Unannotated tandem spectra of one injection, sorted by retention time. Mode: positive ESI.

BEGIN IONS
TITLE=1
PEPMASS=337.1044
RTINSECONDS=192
109.0271 34
123.0825 33
128.1152 24
129.0665 27
135.1232 26
151.0080 24
156.1369 26
162.0265 30
163.1190 39
208.8697 13
237.1442 19
267.0764 8
276.1811 19
279.1537 34
300.1769 29
335.1704 16
337.1043 100
END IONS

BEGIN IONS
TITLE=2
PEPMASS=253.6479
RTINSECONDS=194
76.0375 19
104.0109 19
116.0171 27
117.0211 17
125.0355 18
137.1271 21
141.1273 18
144.0077 24
159.0844 26
162.0232 36
164.0223 26
167.1424 21
186.1376 24
187.1370 20
202.1345 100
240.1969 19
244.1519 21
245.1424 18
END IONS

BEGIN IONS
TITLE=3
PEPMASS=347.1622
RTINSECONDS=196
97.9938 23
109.0974 21
110.1018 22
151.1156 21
153.0915 20
159.0091 20
162.0250 66
169.1213 21
170.9703 27
179.0467 100
233.0475 18
244.1350 19
249.0956 25
281.0422 20
282.1263 23
283.1357 19
329.1554 18
347.1643 32
END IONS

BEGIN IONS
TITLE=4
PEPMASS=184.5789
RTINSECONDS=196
83.0818 8
95.0855 45
97.9879 24
107.0476 56
141.9551 43
143.0681 47
143.9994 41
157.0723 57
159.9632 38
162.1378 31
163.1138 100
164.0673 53
166.9830 40
172.0534 46
172.0821 10
173.2236 23
181.1404 51
182.0754 50
END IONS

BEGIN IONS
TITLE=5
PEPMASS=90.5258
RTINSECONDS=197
88.0258 100
END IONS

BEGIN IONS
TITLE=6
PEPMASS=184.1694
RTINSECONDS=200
84.9678 9
99.0455 7
113.9618 10
123.1200 7
125.0332 7
125.9842 9
127.1167 10
127.8251 6
144.1449 11
149.0890 12
151.1130 10
159.9832 7
162.0037 7
163.1189 4
165.0874 9
167.0190 6
173.1189 9
184.1695 100
END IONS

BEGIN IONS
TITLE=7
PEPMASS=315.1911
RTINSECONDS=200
81.0683 47
101.0678 97
107.0480 72
129.0823 60
130.0472 53
133.0644 100
166.0697 53
179.1419 64
186.1511 55
191.1065 39
198.0723 40
201.1590 40
219.0640 47
219.1535 72
225.0478 43
281.1771 45
299.1650 50
299.2647 48
END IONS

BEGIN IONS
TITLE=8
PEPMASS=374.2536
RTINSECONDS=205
95.0874 10
97.0671 14
107.0846 12
125.0355 9
127.1136 8
135.1160 16
149.1327 16
154.1387 9
167.1425 8
171.1417 10
172.1458 10
195.1372 9
199.1678 11
201.0773 9
285.1832 10
297.1736 14
334.9666 11
374.2523 100
END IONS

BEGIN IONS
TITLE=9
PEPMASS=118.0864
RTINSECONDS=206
80.9484 14
99.0040 9
118.0844 100
END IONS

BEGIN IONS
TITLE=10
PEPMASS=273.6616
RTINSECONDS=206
85.0228 32
105.0923 98
129.0643 100
161.1319 23
162.1151 70
165.0901 85
168.1101 83
195.1455 82
229.1612 52
233.0809 83
256.1510 30
256.2783 100
267.0731 27
END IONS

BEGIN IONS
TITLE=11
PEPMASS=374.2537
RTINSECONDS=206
97.0645 4
99.0812 3
103.0017 2
121.0597 2
127.1100 5
135.1165 5
144.1019 3
145.0512 6
149.1373 3
153.1269 4
167.1388 4
170.1526 4
171.1376 12
181.1607 3
195.1361 6
237.0610 3
297.1711 6
374.2546 100
END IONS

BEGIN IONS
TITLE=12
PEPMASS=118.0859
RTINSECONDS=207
117.8829 14
118.0856 100
118.2610 7
118.3994 17
END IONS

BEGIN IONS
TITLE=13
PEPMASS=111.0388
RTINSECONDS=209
79.0194 25
87.0012 35
88.0245 31
99.0141 100
102.0336 32
108.9110 18
END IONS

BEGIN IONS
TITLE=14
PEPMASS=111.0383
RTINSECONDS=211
79.0176 100
87.0023 88
97.0257 99
98.0115 50
99.0119 62
102.0325 82
107.0208 28
109.0333 88
END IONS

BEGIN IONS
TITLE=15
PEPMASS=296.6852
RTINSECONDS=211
76.0229 22
83.0800 21
95.0855 20
161.1319 21
162.0234 22
163.1113 23
179.0490 100
180.0478 24
181.1913 25
194.9317 22
207.1593 28
222.9741 23
235.1584 23
236.1747 25
251.2022 23
253.9413 23
287.1741 27
291.0986 21
END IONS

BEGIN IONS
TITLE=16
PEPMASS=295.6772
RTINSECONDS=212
76.0204 24
83.0883 20
85.0303 19
109.0998 17
113.0321 17
116.0202 16
144.0128 31
162.0234 67
163.1130 38
177.0356 19
179.0484 100
180.0495 19
185.1300 18
198.1591 16
205.1379 16
217.9973 16
279.1691 27
294.1353 16
END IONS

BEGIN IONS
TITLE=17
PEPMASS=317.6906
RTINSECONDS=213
85.0302 42
101.0659 46
109.1247 28
130.0498 50
147.0764 70
170.0748 50
179.0497 100
179.0702 35
197.1194 30
205.1258 37
247.0854 31
263.1985 38
279.1458 47
281.1722 41
287.1808 40
288.1856 52
292.9841 53
304.2028 18
END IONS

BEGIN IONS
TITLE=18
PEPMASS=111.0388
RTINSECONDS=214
87.0030 100
88.0240 71
96.0066 70
98.9447 24
99.0199 67
100.0313 55
END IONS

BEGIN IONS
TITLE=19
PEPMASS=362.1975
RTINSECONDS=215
95.0835 35
105.0332 44
122.0304 38
123.0791 40
135.1139 45
141.0888 100
142.0949 41
149.0963 80
163.0791 49
181.0495 36
187.1425 34
230.1734 44
256.9693 40
281.1622 33
321.0198 39
321.8360 45
338.8709 42
345.2056 42
END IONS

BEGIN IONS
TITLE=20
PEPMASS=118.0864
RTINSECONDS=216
82.0161 13
118.0851 100
END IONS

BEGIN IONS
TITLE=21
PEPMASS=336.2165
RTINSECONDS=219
97.0652 75
97.0848 65
108.0785 85
120.9481 32
161.0587 100
162.0210 83
196.1799 30
213.1839 91
214.1924 14
237.0156 33
240.0952 43
248.1583 88
275.0556 55
320.3043 45
332.2216 80
334.2158 68
END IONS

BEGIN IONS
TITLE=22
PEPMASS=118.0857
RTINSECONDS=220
118.0859 100
118.1075 25
END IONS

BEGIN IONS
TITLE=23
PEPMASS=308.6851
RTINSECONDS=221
83.0840 37
91.0562 27
93.0724 33
116.0161 48
162.0241 100
162.0796 26
170.1240 33
179.0466 42
207.1236 26
220.1747 49
259.2305 28
281.1789 28
286.0702 29
286.2061 33
290.1395 29
292.1816 34
299.6914 44
307.1616 77
END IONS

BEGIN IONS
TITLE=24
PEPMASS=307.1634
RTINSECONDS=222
107.0476 70
119.0817 50
138.0202 49
144.0161 55
144.0996 54
145.0605 46
149.1303 54
159.1220 61
162.0199 100
177.1123 44
179.0459 40
191.1423 57
203.9317 41
205.0318 49
220.0656 52
241.1468 66
253.1602 66
307.1636 55
END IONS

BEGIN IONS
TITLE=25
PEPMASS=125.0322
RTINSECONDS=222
89.9386 50
92.4062 43
101.5273 100
END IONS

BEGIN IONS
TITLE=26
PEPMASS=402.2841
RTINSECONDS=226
85.0265 11
91.0562 24
95.0835 11
107.0825 10
122.0283 12
144.1053 17
145.0461 13
163.1468 17
187.1478 11
195.1732 11
221.0575 12
331.1933 11
342.9561 12
345.8152 11
353.1176 11
383.1484 15
386.2053 14
402.2829 100
END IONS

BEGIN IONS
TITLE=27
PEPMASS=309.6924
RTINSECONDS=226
95.0893 62
97.0652 68
101.0983 66
107.0825 59
151.1056 74
162.0226 100
162.0543 81
162.1106 57
164.0164 51
169.1142 71
175.1283 51
176.1162 67
179.0499 75
185.0786 55
199.1144 50
246.1674 68
251.1500 57
281.1855 68
END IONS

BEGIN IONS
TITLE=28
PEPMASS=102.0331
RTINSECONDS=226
84.9605 92
88.0208 100
88.9608 37
89.0208 44
END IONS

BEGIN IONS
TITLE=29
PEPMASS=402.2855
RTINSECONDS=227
85.0283 11
86.8806 6
95.0835 7
101.9371 8
117.0685 6
133.0996 7
136.1209 7
145.0642 8
149.1304 8
163.1499 10
184.0713 7
197.1474 6
271.1659 6
283.0020 6
330.1695 8
367.2070 7
400.2729 10
402.2848 100
END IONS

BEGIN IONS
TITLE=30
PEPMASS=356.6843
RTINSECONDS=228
76.0385 23
104.1042 22
124.9999 23
162.0237 65
179.0499 86
184.0736 100
195.0456 25
212.1897 18
218.1177 18
220.9394 21
232.1532 20
254.2139 20
268.1659 28
306.1754 27
321.1624 21
328.6658 20
343.1036 21
356.6793 20
END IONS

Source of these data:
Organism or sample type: Homo sapiens
Acquired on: maXis
Sample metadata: clinical group: healthy; treatment: personal products before study; time: week 0.5; material: skin swab, Armpit; method: C18 positive ESI, maXis Q-TOF
Study: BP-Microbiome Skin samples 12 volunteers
